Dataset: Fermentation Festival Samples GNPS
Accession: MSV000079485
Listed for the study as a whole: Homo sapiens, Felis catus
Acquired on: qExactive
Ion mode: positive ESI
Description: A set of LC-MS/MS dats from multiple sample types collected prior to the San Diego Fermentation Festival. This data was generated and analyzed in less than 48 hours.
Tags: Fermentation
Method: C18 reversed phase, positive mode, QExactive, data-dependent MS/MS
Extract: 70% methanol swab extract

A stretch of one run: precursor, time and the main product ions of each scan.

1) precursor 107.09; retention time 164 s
105.070 100; 105.045 6

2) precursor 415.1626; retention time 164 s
415.163 8; 263.080 58; 245.069 100; 227.058 18

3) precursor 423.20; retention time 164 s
423.198 9; 379.142 5; 361.132 6; 193.086 21; 181.086 5; 167.070 100; 163.075 16; 161.059 9; 149.060 4; 131.049 6; 107.049 5

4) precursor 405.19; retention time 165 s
405.188 6; 193.086 23; 181.086 6; 167.070 100; 163.075 18; 161.059 10; 131.049 6; 107.049 5

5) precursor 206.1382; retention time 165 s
189.112 100; 171.101 48; 153.091 7; 143.106 8; 135.080 8; 125.096 75; 107.086 10

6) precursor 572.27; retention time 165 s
355.153 9; 323.127 6; 237.112 4; 233.117 7; 193.086 33; 181.086 10; 179.070 5; 167.070 100; 163.075 25; 161.059 5; 151.075 4

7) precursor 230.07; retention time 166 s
215.022 12; 207.053 13; 197.012 34; 181.038 6; 179.001 11; 174.120 7; 163.028 30; 156.110 7; 149.060 16; 145.017 7; 110.105 32; 109.101 18; 105.034 100

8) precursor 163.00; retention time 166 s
139.982 100; 131.049 6; 116.966 27; 105.034 6

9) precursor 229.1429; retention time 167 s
229.143 32; 173.117 18; 155.106 21; 137.096 6; 119.086 9; 109.101 100

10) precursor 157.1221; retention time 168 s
157.122 6; 139.112 100; 121.101 84; 115.112 4; 111.117 30; 101.060 5

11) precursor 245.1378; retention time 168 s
245.138 85; 227.127 50; 191.106 18; 185.117 29; 181.122 33; 163.111 79; 145.101 24; 139.112 54; 135.117 36; 121.101 100; 119.086 13; 111.117 15; 107.086 12; 107.049 11

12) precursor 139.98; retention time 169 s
139.982 71; 122.105 14; 116.966 100

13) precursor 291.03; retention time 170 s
291.034 49; 273.023 51; 261.023 10; 247.008 100; 220.992 42; 149.060 4; 116.966 4; 105.034 28

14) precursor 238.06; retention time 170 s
220.989 10; 215.039 5; 212.984 19; 194.974 5; 182.974 6; 150.984 16; 149.060 54; 105.034 100

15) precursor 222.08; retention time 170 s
207.050 15; 199.045 8; 191.076 31; 181.034 8; 165.061 6; 149.060 24; 147.050 17; 105.034 100; 103.024 5

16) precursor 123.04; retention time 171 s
105.034 100

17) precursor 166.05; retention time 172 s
163.028 61; 145.017 12; 142.978 6; 142.967 8; 119.002 13; 106.037 5; 105.034 100; 100.991 8

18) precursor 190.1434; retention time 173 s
173.117 85; 166.981 24; 155.106 64; 149.023 15; 138.986 6; 137.096 5; 119.085 12; 115.970 5; 109.101 100

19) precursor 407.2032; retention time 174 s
407.203 100; 389.193 10; 389.144 5; 371.133 13; 353.122 3; 349.161 2; 347.133 2; 253.054 26; 251.125 3; 235.043 3; 151.075 2; 137.059 3

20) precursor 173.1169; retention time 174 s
173.117 8; 155.106 9; 145.100 6; 137.096 10; 131.085 9; 119.086 12; 113.096 12; 109.101 100

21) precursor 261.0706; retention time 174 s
238.055 100; 215.039 39; 149.023 4; 139.982 18; 123.117 4; 116.966 18

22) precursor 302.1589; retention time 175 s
155.106 100; 148.060 24; 137.096 26; 130.050 17; 119.086 16; 109.101 16; 102.055 10; 101.060 7

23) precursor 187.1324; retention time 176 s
187.131 19; 169.122 10; 159.117 9; 159.080 6; 151.111 13; 145.065 13; 141.127 8; 133.101 40; 123.117 100; 123.080 7; 111.081 7; 109.101 16; 107.086 6; 105.070 9

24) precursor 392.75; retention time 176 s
177.112 4; 167.033 6; 150.026 50; 149.023 100; 133.086 25; 124.081 4; 102.068 9

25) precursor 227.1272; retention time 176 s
227.127 59; 181.122 47; 163.111 100; 153.127 29; 151.112 35; 145.101 36; 135.117 55; 133.101 29; 123.080 57; 121.101 33; 121.028 29; 111.044 37; 109.101 33; 107.086 29

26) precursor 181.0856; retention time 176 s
181.085 18; 163.111 10; 163.075 12; 145.101 5; 139.982 4; 135.117 7; 135.080 13; 123.044 37; 121.101 15; 121.065 5; 111.081 7; 107.086 7; 105.034 100

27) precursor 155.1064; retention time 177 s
155.106 20; 137.132 5; 137.096 24; 131.974 4; 127.112 8; 119.086 16; 113.964 27; 111.080 10; 109.101 100; 109.065 4; 107.086 5

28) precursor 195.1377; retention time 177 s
195.137 68; 177.163 18; 177.127 50; 159.117 38; 153.127 41; 149.132 30; 138.066 29; 137.096 54; 135.117 100; 133.101 32; 121.101 18; 119.086 74; 109.101 27; 107.086 44

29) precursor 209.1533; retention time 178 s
209.153 47; 173.132 47; 163.111 77; 153.091 100; 151.112 44; 149.060 46; 145.101 64; 135.117 76; 133.101 80; 121.101 50; 111.081 64; 111.044 80; 109.101 88; 107.086 71

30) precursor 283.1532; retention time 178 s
283.151 100; 265.142 26; 247.132 14; 227.127 11; 223.132 16; 205.122 10; 183.101 8; 165.091 7; 163.111 21; 145.101 9; 135.117 11; 127.112 8; 107.086 9; 107.049 19

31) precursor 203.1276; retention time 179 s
203.127 30; 161.132 7; 160.056 20; 149.096 10; 147.117 11; 145.101 6; 139.111 100; 138.986 9; 133.101 10; 121.101 72; 119.086 12; 111.117 11; 107.086 8; 105.070 8

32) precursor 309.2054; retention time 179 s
309.202 56; 291.195 100; 291.157 59; 273.185 88; 163.111 70; 135.080 66; 133.101 58; 125.096 90; 123.081 90; 121.101 74; 119.086 61; 109.101 56; 109.065 68; 107.086 75

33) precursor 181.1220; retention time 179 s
181.122 100; 163.111 68; 163.075 38; 153.127 22; 145.101 25; 135.117 41; 135.080 35; 123.044 31; 121.101 52; 119.086 15; 111.081 77; 107.086 31; 107.049 20; 105.034 40

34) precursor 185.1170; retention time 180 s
185.116 9; 167.106 8; 153.055 14; 149.096 10; 139.112 55; 131.085 8; 125.060 9; 121.101 100; 111.117 13; 107.086 18; 101.060 4

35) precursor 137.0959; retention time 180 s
137.096 100; 119.086 34; 117.070 3; 109.101 48; 109.065 13; 107.086 5

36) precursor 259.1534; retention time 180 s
259.151 33; 241.139 10; 203.127 70; 185.117 10; 167.106 9; 156.110 10; 155.106 7; 149.096 12; 139.112 100; 131.085 8; 125.096 6; 121.101 78; 111.117 11; 107.086 12

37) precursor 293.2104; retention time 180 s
275.200 82; 153.091 77; 149.096 61; 147.117 95; 135.117 71; 135.080 73; 133.101 81; 127.112 80; 125.096 77; 123.081 100; 119.086 84; 109.101 69; 107.086 93; 105.070 72

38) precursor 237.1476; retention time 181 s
237.147 100; 219.137 42; 159.117 20; 151.111 21; 151.075 28; 149.096 17; 139.075 32; 133.101 31; 127.112 19; 123.080 16; 121.101 23; 109.065 33; 107.086 23; 105.070 18

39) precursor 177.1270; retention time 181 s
177.127 100; 159.117 49; 159.080 24; 149.096 13; 149.059 12; 149.023 36; 135.116 21; 133.101 13; 131.086 24; 121.101 72; 121.065 18; 119.086 20; 109.065 12; 107.086 39

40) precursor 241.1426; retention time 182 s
241.143 100; 223.133 14; 203.127 40; 194.943 10; 181.122 8; 167.107 8; 149.096 9; 139.111 67; 137.096 11; 123.117 10; 121.101 53; 109.101 8; 109.065 9; 107.086 10

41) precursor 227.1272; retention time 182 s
227.127 64; 209.117 12; 181.122 22; 163.111 100; 151.112 7; 145.101 29; 135.117 59; 133.101 7; 127.075 9; 121.101 20; 121.028 9; 119.086 10; 109.101 13; 107.086 18

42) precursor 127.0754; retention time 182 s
127.075 100; 109.101 96; 109.065 47

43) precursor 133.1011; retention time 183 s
133.101 100; 131.085 6; 105.070 79

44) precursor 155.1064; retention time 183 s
155.106 32; 137.096 45; 131.974 5; 127.112 18; 119.086 26; 113.964 24; 113.060 11; 109.101 100; 107.086 4; 101.060 7

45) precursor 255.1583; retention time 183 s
255.156 6; 237.148 4; 209.153 12; 179.070 8; 169.086 100; 151.075 11; 149.060 22; 141.091 26; 123.080 11; 121.028 9; 105.034 6

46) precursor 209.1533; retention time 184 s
209.153 62; 191.143 35; 173.132 35; 165.127 61; 163.111 68; 153.091 100; 151.111 44; 145.101 58; 135.117 72; 133.101 69; 121.101 42; 109.101 73; 109.065 34; 107.086 65

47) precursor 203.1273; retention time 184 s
203.127 31; 185.132 6; 185.117 9; 161.132 7; 149.096 9; 147.117 12; 139.112 100; 133.101 8; 131.085 7; 121.101 76; 119.086 13; 111.117 13; 107.086 6; 105.070 7

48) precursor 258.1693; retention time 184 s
240.159 6; 222.149 9; 155.106 100; 137.096 25; 119.086 14; 109.101 16; 104.071 23

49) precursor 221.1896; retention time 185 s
221.190 28; 203.179 34; 193.158 14; 193.038 14; 175.027 38; 161.132 21; 147.117 25; 135.117 100; 133.101 29; 121.101 13; 119.086 44; 109.101 21; 107.086 43; 105.070 23

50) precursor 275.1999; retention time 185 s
275.199 100; 257.190 43; 189.127 55; 149.096 49; 147.117 53; 145.101 35; 135.117 32; 135.080 38; 133.101 48; 123.080 36; 119.086 43; 109.101 30; 107.086 33; 105.070 36

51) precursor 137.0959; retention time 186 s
137.096 100; 119.086 35; 117.070 3; 109.101 50; 109.065 11; 107.086 3

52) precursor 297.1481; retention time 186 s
279.137 47; 237.090 19; 227.107 16; 225.091 85; 211.076 26; 144.093 21; 137.059 66; 135.044 53; 133.065 100; 131.049 14; 125.096 20; 119.049 16; 109.065 37; 107.049 53

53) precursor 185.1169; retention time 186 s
185.116 8; 167.107 7; 149.096 8; 139.112 46; 131.085 11; 121.101 100; 111.117 13; 107.086 16

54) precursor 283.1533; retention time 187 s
283.151 35; 265.141 9; 227.127 69; 207.065 7; 181.122 19; 163.111 100; 149.023 13; 145.101 27; 135.117 56; 133.101 7; 121.101 13; 119.085 10; 107.086 17; 107.049 41

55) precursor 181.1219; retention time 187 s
181.122 68; 163.111 52; 163.075 50; 145.101 26; 139.982 23; 135.117 55; 135.080 100; 123.081 17; 123.044 10; 121.101 64; 121.065 37; 119.086 13; 107.086 38; 107.049 12

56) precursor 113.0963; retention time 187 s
113.096 100; 113.060 99; 113.023 18

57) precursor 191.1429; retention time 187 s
191.143 13; 173.132 36; 167.977 24; 158.109 5; 149.132 5; 145.101 12; 139.982 13; 135.080 4; 133.101 100; 131.085 23; 121.101 5; 119.086 5; 116.966 7; 105.070 12

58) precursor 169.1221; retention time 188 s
169.122 24; 151.112 13; 141.127 11; 133.101 36; 127.112 4; 123.117 100; 111.081 16; 109.101 16; 109.065 4; 107.086 20; 105.070 18

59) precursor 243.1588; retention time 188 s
209.153 26; 191.143 26; 173.132 52; 161.096 22; 151.112 18; 139.112 41; 135.080 18; 133.101 100; 123.117 24; 121.101 13; 109.101 19; 109.065 26; 107.086 31; 105.070 16

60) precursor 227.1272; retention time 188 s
227.127 77; 209.117 9; 181.122 19; 163.111 100; 151.112 8; 145.101 30; 135.117 62; 133.101 7; 125.096 8; 123.080 6; 121.101 16; 119.086 10; 109.101 14; 107.086 22

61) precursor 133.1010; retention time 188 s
133.101 100; 131.085 6; 105.070 77

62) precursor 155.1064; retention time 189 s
155.106 27; 137.096 32; 137.060 10; 127.112 20; 119.086 30; 113.964 14; 113.060 16; 109.101 100; 101.060 7

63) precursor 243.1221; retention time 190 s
189.091 26; 179.106 29; 171.080 12; 161.096 60; 151.111 35; 143.085 11; 133.101 100; 123.117 13; 121.065 14; 119.085 19; 109.029 20; 107.086 15; 107.049 13; 105.070 17

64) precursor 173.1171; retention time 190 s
158.109 6; 155.106 100; 150.014 24; 145.101 16; 137.096 50; 132.003 10; 131.086 32; 127.112 8; 122.019 11; 119.086 37; 113.096 6; 113.060 11; 109.101 72; 101.060 6

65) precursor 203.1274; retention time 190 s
203.127 30; 185.117 10; 149.096 9; 139.112 100; 131.085 8; 121.101 71; 119.085 7; 111.117 11; 107.086 8; 105.070 6

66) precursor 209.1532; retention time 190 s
209.153 51; 191.143 58; 177.054 38; 163.111 87; 151.111 47; 149.059 45; 145.101 77; 135.117 100; 135.080 34; 133.101 36; 121.101 38; 121.065 39; 109.065 57; 107.086 73

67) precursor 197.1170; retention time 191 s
197.117 25; 179.106 66; 161.096 17; 155.107 13; 151.112 46; 151.075 52; 137.096 20; 133.101 100; 119.085 18; 111.081 14; 109.102 23; 109.065 16; 107.086 17; 105.070 28

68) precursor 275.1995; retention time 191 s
275.200 100; 257.189 20; 189.127 24; 161.132 14; 159.117 17; 149.096 16; 147.117 47; 145.101 16; 133.101 37; 121.101 18; 119.086 30; 109.101 16; 107.086 20; 105.070 33

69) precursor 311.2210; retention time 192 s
275.200 87; 193.158 55; 189.127 53; 175.148 54; 165.127 53; 155.107 47; 127.112 73; 125.096 100; 123.081 63; 121.101 45; 111.081 56; 109.101 44; 107.086 88; 105.070 48

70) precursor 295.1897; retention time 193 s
295.187 25; 277.179 11; 237.091 15; 211.075 12; 209.117 100; 191.106 23; 181.122 16; 167.106 9; 163.111 17; 155.106 12; 149.096 9; 127.112 26; 125.060 25; 121.101 13

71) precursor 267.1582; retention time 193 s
267.156 100; 249.148 37; 231.137 36; 209.117 25; 207.138 22; 191.106 21; 189.127 25; 163.111 21; 147.117 25; 135.080 25; 121.101 23; 109.065 25; 107.086 31; 105.070 20

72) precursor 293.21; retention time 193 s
293.210 79; 275.200 100; 247.085 41; 163.112 43; 151.112 72; 149.096 54; 147.117 41; 137.096 59; 133.101 46; 123.080 42; 121.101 46; 119.086 43; 109.101 42; 107.086 54

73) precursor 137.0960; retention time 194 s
137.096 100; 122.036 2; 119.086 31; 119.049 2; 109.101 38; 109.065 15; 107.086 4

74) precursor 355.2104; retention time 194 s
355.208 100; 337.200 16; 169.086 13; 153.091 16; 149.096 9; 127.112 8; 125.096 21; 125.059 16; 123.081 28; 119.086 16; 111.081 17; 109.101 15; 109.065 21; 107.086 20

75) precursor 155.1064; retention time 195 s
155.106 26; 137.096 33; 127.112 23; 119.086 31; 113.964 11; 113.060 17; 109.101 100; 109.065 5; 101.060 10

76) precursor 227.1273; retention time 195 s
227.127 71; 209.153 6; 181.122 18; 163.111 100; 151.112 7; 145.101 27; 135.117 60; 133.101 7; 123.080 7; 121.101 15; 119.086 10; 109.101 11; 107.086 19; 107.049 6

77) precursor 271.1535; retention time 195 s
271.153 20; 253.142 14; 253.055 8; 235.132 10; 225.060 14; 207.137 6; 169.122 9; 151.112 60; 133.101 100; 123.117 13; 109.101 52; 109.065 6; 107.086 26; 105.070 16

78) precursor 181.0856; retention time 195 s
181.086 49; 163.111 18; 163.075 56; 145.101 9; 139.982 8; 139.075 4; 135.116 17; 135.080 100; 121.101 15; 121.065 23; 117.070 7; 107.086 21; 107.049 9; 105.070 5

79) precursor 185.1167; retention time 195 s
185.116 61; 167.143 20; 167.106 42; 149.132 16; 149.096 37; 139.112 100; 131.086 18; 125.096 46; 121.101 79; 111.081 19; 111.044 15; 109.101 23; 109.065 18; 107.086 53

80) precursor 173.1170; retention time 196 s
155.106 100; 150.014 7; 137.096 52; 131.085 5; 127.112 8; 119.086 38; 113.060 13; 109.101 71; 101.060 7

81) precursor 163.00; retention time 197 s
145.101 7; 139.982 100; 135.117 5; 117.070 4; 116.966 15; 107.086 4

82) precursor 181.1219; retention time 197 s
181.122 46; 163.111 73; 163.075 56; 145.101 34; 139.982 9; 135.117 67; 135.080 100; 121.101 40; 121.065 26; 119.086 13; 117.070 15; 111.044 9; 107.086 47; 107.049 16

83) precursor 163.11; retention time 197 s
163.111 10; 145.101 5; 139.982 100; 116.966 14

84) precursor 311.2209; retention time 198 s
275.200 51; 211.169 41; 193.158 100; 189.127 58; 175.148 76; 165.127 43; 155.106 57; 133.101 37; 127.112 85; 125.096 60; 123.080 42; 109.101 41; 107.086 90; 105.070 47

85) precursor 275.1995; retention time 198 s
275.200 100; 257.190 19; 189.127 47; 177.127 22; 175.112 12; 163.112 12; 161.132 12; 159.117 18; 147.117 24; 145.101 13; 133.101 26; 131.085 12; 119.085 24; 105.070 21

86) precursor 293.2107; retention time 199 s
293.210 56; 275.200 74; 193.158 44; 189.127 42; 175.148 49; 151.112 45; 149.096 49; 137.096 49; 127.112 72; 125.096 51; 123.080 68; 119.086 46; 107.086 100; 105.070 57

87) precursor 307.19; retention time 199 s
307.188 99; 289.179 33; 271.169 16; 213.127 17; 187.111 39; 173.096 47; 159.080 31; 149.096 15; 147.080 22; 133.065 27; 131.049 76; 123.080 14; 121.065 18; 107.049 100

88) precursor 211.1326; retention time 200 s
193.122 59; 175.148 32; 175.112 67; 157.101 34; 149.060 43; 147.117 78; 135.117 30; 133.101 100; 125.096 79; 119.086 43; 113.060 59; 107.086 45; 105.070 55; 101.060 37

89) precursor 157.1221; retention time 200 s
157.122 86; 142.077 5; 139.112 100; 139.075 5; 129.069 5; 121.101 53; 111.117 12; 111.081 7; 101.060 7

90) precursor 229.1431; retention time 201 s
229.143 55; 175.111 8; 173.117 22; 165.127 13; 157.101 5; 155.107 13; 147.117 29; 137.096 7; 123.117 7; 119.086 12; 111.080 6; 109.101 100; 107.086 4; 105.070 6

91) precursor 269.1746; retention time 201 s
269.174 60; 251.164 53; 233.153 64; 159.117 58; 149.132 72; 149.096 79; 135.117 48; 133.101 56; 131.085 58; 121.101 57; 111.080 39; 109.101 38; 107.086 100; 105.070 38
